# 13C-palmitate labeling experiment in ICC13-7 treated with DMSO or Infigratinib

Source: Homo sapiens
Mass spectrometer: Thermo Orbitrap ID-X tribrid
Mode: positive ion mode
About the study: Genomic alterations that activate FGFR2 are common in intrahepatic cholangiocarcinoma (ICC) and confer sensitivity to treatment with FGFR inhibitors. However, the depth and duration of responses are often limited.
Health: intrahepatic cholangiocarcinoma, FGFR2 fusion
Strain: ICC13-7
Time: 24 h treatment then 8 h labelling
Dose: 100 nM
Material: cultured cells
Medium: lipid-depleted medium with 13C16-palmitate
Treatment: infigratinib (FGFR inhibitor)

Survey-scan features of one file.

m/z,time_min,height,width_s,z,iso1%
403.180,8.37,1.0e6,43,1,13
404.177,8.37,4.0e4,24,-,-
331.147,8.45,1.9e3,34,-,-
409.246,8.60,6.8e6,23,1,19
407.239,8.60,2.6e6,23,1,26
431.227,8.60,1.2e5,23,1,29
433.234,8.60,7.0e4,23,1,20
402.196,8.60,6.1e4,28,1,12
429.221,8.60,5.5e4,19,-,-
400.191,8.60,4.3e4,48,-,-
400.093,8.60,3.3e4,19,-,-
402.089,8.60,2.8e4,14,-,-
422.151,8.60,1.8e4,19,-,-
415.211,8.60,1.7e4,23,-,-
437.170,8.60,1.3e4,28,-,-
401.262,8.60,5.9e3,38,-,-
206.130,8.60,2.1e3,23,-,-
204.123,8.60,1.8e3,23,-,-
411.252,8.68,4.0e6,23,1,14
407.245,8.68,6.2e4,19,1,44
438.177,8.68,4.4e4,23,1,47
410.255,8.68,3.0e4,23,-,-
417.218,8.68,2.4e4,23,1,33
434.166,8.68,2.0e4,23,-,-
414.109,8.68,4.5e3,33,-,-
425.200,8.76,1.6e4,55,-,-
413.124,8.84,6.0e4,23,-,-
416.175,8.84,3.8e4,55,-,-
411.125,8.84,2.9e4,28,-,-
415.130,8.84,2.5e4,23,-,-
438.379,8.84,7.7e3,19,-,-
301.137,8.84,5.1e3,14,1,8
303.071,8.84,1.0e3,37,-,-
385.169,8.84,9.6e2,47,1,18
421.201,8.92,8.6e4,19,-,-
289.137,8.92,2.2e4,19,1,7
401.063,8.92,1.5e4,19,-,-
413.200,8.99,1.8e5,23,1,14
435.146,8.99,1.7e5,41,1,16
410.153,8.99,6.1e4,23,-,-
